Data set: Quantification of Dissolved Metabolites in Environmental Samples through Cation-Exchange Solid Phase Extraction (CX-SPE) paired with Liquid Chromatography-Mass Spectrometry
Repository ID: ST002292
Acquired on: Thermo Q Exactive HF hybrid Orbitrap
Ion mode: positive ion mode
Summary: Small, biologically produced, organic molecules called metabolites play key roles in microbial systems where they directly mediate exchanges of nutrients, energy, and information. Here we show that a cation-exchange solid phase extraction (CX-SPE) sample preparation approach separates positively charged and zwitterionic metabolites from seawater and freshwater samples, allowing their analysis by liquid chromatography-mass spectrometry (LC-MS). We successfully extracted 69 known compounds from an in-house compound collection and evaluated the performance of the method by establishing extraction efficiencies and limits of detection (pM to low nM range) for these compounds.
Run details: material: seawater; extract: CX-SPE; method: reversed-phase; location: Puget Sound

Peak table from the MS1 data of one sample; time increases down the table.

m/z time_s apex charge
170.973 70 7.1e4 -
117.960 70 7.0e4 -
136.076 70 2.6e5 -
274.122 70 1.8e5 -
100.025 70 1.4e5 -
260.151 70 1.3e5 -
323.985 70 7.2e4 -
122.097 71 4.6e5 -
203.139 71 3.6e5 -
255.011 71 3.5e5 -
103.087 71 2.2e5 -
185.042 71 1.8e5 -
195.959 71 1.3e5 -
110.522 71 8.9e4 -
237.000 71 7.4e4 -
124.076 71 4.4e5 -
114.972 71 1.6e5 -
196.108 71 1.0e5 -
260.161 71 9.7e4 -
168.565 71 8.6e4 -
180.066 71 7.9e4 -
236.985 71 7.3e4 -
158.056 71 6.4e4 -
214.253 71 6.4e4 -
213.925 71 9.0e4 -
151.953 71 8.9e4 -
298.042 71 8.7e4 -
231.995 71 7.6e4 -
149.955 71 7.1e4 -
220.051 71 6.3e4 -
233.150 72 2.1e5 -
165.046 72 1.8e5 -
165.112 72 2.6e5 -
218.975 72 2.5e5 -
213.279 72 1.2e5 -
97.029 72 1.7e5 -
187.094 72 1.4e5 -
210.170 72 1.2e5 -
182.139 72 8.5e4 -
131.930 72 7.7e4 -
183.989 72 7.5e4 -
237.075 72 6.3e4 -
97.969 72 6.2e4 -
112.040 73 1.4e5 -
338.012 73 9.8e4 -
160.097 73 7.3e4 -
120.981 73 2.0e5 -
214.904 73 1.1e5 -
338.996 73 9.8e4 -
155.118 73 6.9e4 -
130.050 73 6.9e4 -
146.961 73 6.5e4 -
117.091 73 2.6e5 -
152.128 73 1.5e5 -
116.547 73 8.3e4 -
219.054 73 8.0e4 -
332.182 73 6.8e4 -
131.082 73 6.2e4 -
228.032 74 9.8e4 -
202.051 74 9.3e4 -
248.051 74 6.5e4 -
155.993 74 6.3e4 -
99.014 74 9.2e4 -
174.954 74 8.6e4 -
152.034 74 1.9e5 -
90.948 74 1.8e5 -
149.940 74 1.3e5 -
123.117 74 7.6e4 -
350.048 75 3.3e5 1
391.075 75 2.1e5 -
199.115 75 1.2e5 -
203.023 75 9.6e4 -
148.039 75 2.4e5 -
368.059 75 9.3e4 -
366.021 75 8.6e4 -
114.965 75 7.2e4 -
188.023 75 7.2e4 -
166.050 75 3.2e5 -
183.113 75 1.6e5 -
211.108 75 1.5e5 -
188.032 75 1.1e5 -
110.522 75 1.1e5 -
141.047 75 1.1e5 -
214.905 75 9.8e4 -
255.944 76 9.7e4 -
119.049 76 7.0e4 -
226.054 76 6.5e4 -
199.097 76 1.1e5 -
261.144 76 9.4e4 -
202.951 76 8.7e4 -
138.091 76 2.4e5 -
127.087 76 1.2e5 -
214.126 76 1.1e5 -
374.036 76 7.5e4 -
151.050 76 6.5e4 -
197.100 77 4.4e5 -
129.052 77 1.4e5 -
245.023 77 6.7e4 -
203.059 77 3.0e5 -
244.086 77 2.2e5 -
221.070 77 1.6e5 -
120.057 77 9.5e4 -
140.570 77 7.0e4 -
299.001 77 6.9e4 -
112.062 77 3.4e5 -
140.034 77 3.2e5 -
151.062 77 1.1e5 -
129.062 77 1.0e5 -
264.160 77 6.9e4 -
183.988 77 6.3e4 -
157.047 78 1.4e5 -
206.175 78 1.3e5 -
319.979 78 9.6e4 -
219.032 78 8.6e4 -
245.070 78 6.5e4 -
304.006 78 3.5e5 -
107.086 78 2.7e5 -
106.066 78 2.4e5 -
322.017 78 1.8e5 -
102.014 78 1.6e5 -
274.038 78 1.5e5 -
126.972 78 1.1e5 -
129.554 78 9.8e4 -
141.062 78 7.7e4 -
155.994 78 7.4e4 -
403.063 78 7.3e4 -
134.060 78 4.0e5 -
345.033 78 2.4e5 -
135.044 78 1.8e5 -
156.984 78 7.8e4 -
156.041 79 1.2e5 -
163.075 79 6.5e4 -
99.014 79 8.1e4 -
189.123 79 7.9e4 -
230.946 79 6.3e4 -
180.088 79 2.0e5 -
142.080 79 1.3e5 -
235.118 79 9.8e4 -
201.110 79 7.0e4 -
139.052 79 6.9e4 -
158.118 80 4.4e5 1
155.107 80 1.6e5 -
147.055 80 1.0e5 -
263.103 80 6.9e4 -
282.134 80 2.5e5 -
275.110 80 2.3e5 -
138.555 80 2.2e5 -
170.081 80 1.4e5 -
217.039 80 1.3e5 -
258.065 80 1.2e5 -
212.059 80 9.7e4 -
316.197 80 7.5e4 -
235.049 80 6.5e4 -
298.186 80 4.2e5 1
253.128 80 4.0e5 -
270.155 80 4.0e5 -
127.047 80 2.1e5 -
223.108 80 1.1e5 -
136.052 80 8.4e4 -
111.044 81 4.3e5 -
412.074 81 3.4e5 1
127.076 81 1.7e5 -
173.129 81 1.4e5 -
291.138 81 9.0e4 -
283.129 81 9.0e4 -
389.058 81 6.5e4 -
218.048 81 3.5e5 -
588.089 81 1.3e5 -
109.065 81 1.1e5 -
199.097 81 1.0e5 -
344.988 81 1.0e5 -
656.024 81 9.9e4 -
313.978 81 9.8e4 -
258.080 81 9.3e4 -
466.021 81 8.7e4 -
480.010 81 3.9e5 1
305.044 81 2.9e5 -
435.090 81 2.6e5 -
513.009 81 2.3e5 1
244.986 81 2.3e5 -
452.116 81 2.1e5 -
344.011 81 2.0e5 -
538.063 81 1.6e5 -
346.071 81 1.5e5 -
246.054 81 1.4e5 -
330.022 81 1.3e5 -
474.021 81 1.3e5 -
440.045 81 1.2e5 -
162.055 81 1.2e5 -
304.023 81 1.2e5 -
340.965 81 1.2e5 -
521.037 81 1.1e5 -
309.514 81 9.3e4 -
325.015 81 9.0e4 -
312.970 81 8.2e4 -
272.095 81 7.8e4 -
494.974 81 7.4e4 -
289.000 81 7.0e4 -
346.985 81 6.8e4 -
462.027 81 6.6e4 -
